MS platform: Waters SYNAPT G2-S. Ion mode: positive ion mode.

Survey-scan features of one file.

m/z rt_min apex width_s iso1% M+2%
471.760 17.57 2.5e2 31 - -
409.785 17.57 2.4e2 48 - -
296.900 17.57 2.2e2 33 - -
322.835 17.57 1.9e2 23 - -
423.787 17.57 1.8e2 31 - -
275.892 17.63 6.3e2 44 - -
469.790 17.63 5.4e2 16 - -
474.768 17.63 4.4e2 31 - -
407.790 17.63 3.9e2 36 - -
396.782 17.63 3.8e2 16 - -
419.785 17.63 3.3e2 56 - -
602.726 17.63 3.2e2 72 - -
314.846 17.63 3.1e2 36 - -
451.780 17.63 2.6e2 36 - -
332.946 17.63 2.4e2 44 - -
556.719 17.63 2.2e2 23 - -
417.805 17.63 2.0e2 51 - -
424.794 17.71 5.5e2 33 - -
402.815 17.71 3.6e2 36 - -
457.764 17.71 3.4e2 80 - -
334.815 17.76 3.3e2 36 - -
560.765 17.76 1.8e2 44 - -
491.771 17.76 1.5e2 28 - -
295.867 17.82 4.3e2 28 - -
323.832 17.82 4.2e2 41 - -
280.872 17.82 3.9e2 28 - -
305.868 17.82 3.8e2 100 - -
332.848 17.82 3.4e2 100 - -
468.751 17.82 3.4e2 28 - -
555.719 17.82 2.9e2 28 - -
417.783 17.82 2.9e2 24 - -
457.792 17.82 2.7e2 28 - -
263.861 17.82 2.1e2 28 - -
373.807 17.82 2.1e2 39 - -
331.841 17.90 4.5e2 28 - -
408.780 17.90 3.9e2 33 - -
310.870 17.90 3.8e2 36 - -
387.841 17.90 3.3e2 33 - -
337.867 17.90 3.2e2 20 - -
408.816 17.90 2.8e2 48 - -
445.797 17.90 2.8e2 56 - -
367.797 17.90 2.7e2 52 - -
555.688 17.90 2.2e2 28 - -
401.804 17.96 6.9e2 146 - -
345.852 17.96 6.3e2 87 - -
347.854 17.96 6.1e2 97 - -
282.905 17.96 5.9e2 179 - -
469.796 17.96 4.4e2 87 - -
507.775 17.96 3.5e2 28 - -
297.874 17.96 3.3e2 36 - -
402.774 17.96 3.1e2 63 - -
456.759 17.96 2.9e2 31 - -
428.767 17.96 2.4e2 23 - -
403.849 17.96 1.9e2 28 - -
317.818 18.04 4.3e2 39 - -
484.760 18.04 3.4e2 299 - -
368.833 18.04 3.3e2 69 - -
336.861 18.04 3.2e2 67 - -
480.787 18.04 2.4e2 72 - -
357.847 18.09 6.7e2 72 - -
309.860 18.09 4.8e2 36 - -
308.859 18.09 4.8e2 36 - -
289.862 18.09 4.5e2 24 - -
330.844 18.09 4.4e2 51 - -
386.845 18.09 3.4e2 44 - -
264.862 18.09 2.2e2 36 - -
381.814 18.09 2.0e2 28 - -
606.718 18.09 1.9e2 24 - -
480.781 18.17 4.0e2 139 - -
365.104 18.23 5.0e2 16 - -
357.811 18.23 3.2e2 75 - -
427.796 18.23 3.2e2 36 - -
411.800 18.23 3.0e2 35 - -
376.860 18.23 2.9e2 75 - -
501.761 18.23 2.7e2 75 - -
462.766 18.23 2.6e2 48 - -
356.805 18.23 2.4e2 75 - -
296.906 18.29 5.5e2 144 - -
439.789 18.29 4.7e2 139 - -
447.809 18.29 4.0e2 64 - -
554.750 18.29 3.8e2 36 - -
430.912 18.29 3.8e2 195 - -
241.884 18.29 3.5e2 39 - -
408.828 18.29 2.7e2 28 - -
409.822 18.29 2.6e2 44 - -
471.788 18.29 2.5e2 35 - -
314.883 18.29 2.5e2 75 - -
326.858 18.29 1.9e2 36 - -
470.764 18.29 1.9e2 36 - -
362.818 18.29 1.7e2 44 - -
292.897 18.36 1.0e3 51 - -
262.856 18.36 4.5e2 36 - -
341.832 18.36 4.0e2 67 - -
270.908 18.36 3.7e2 56 - -
453.778 18.36 3.2e2 77 - -
405.849 18.36 3.1e2 59 - -
375.815 18.36 2.7e2 24 - -
302.854 18.36 2.6e2 52 - -
556.725 18.36 2.4e2 56 - -
478.744 18.36 2.2e2 59 - -
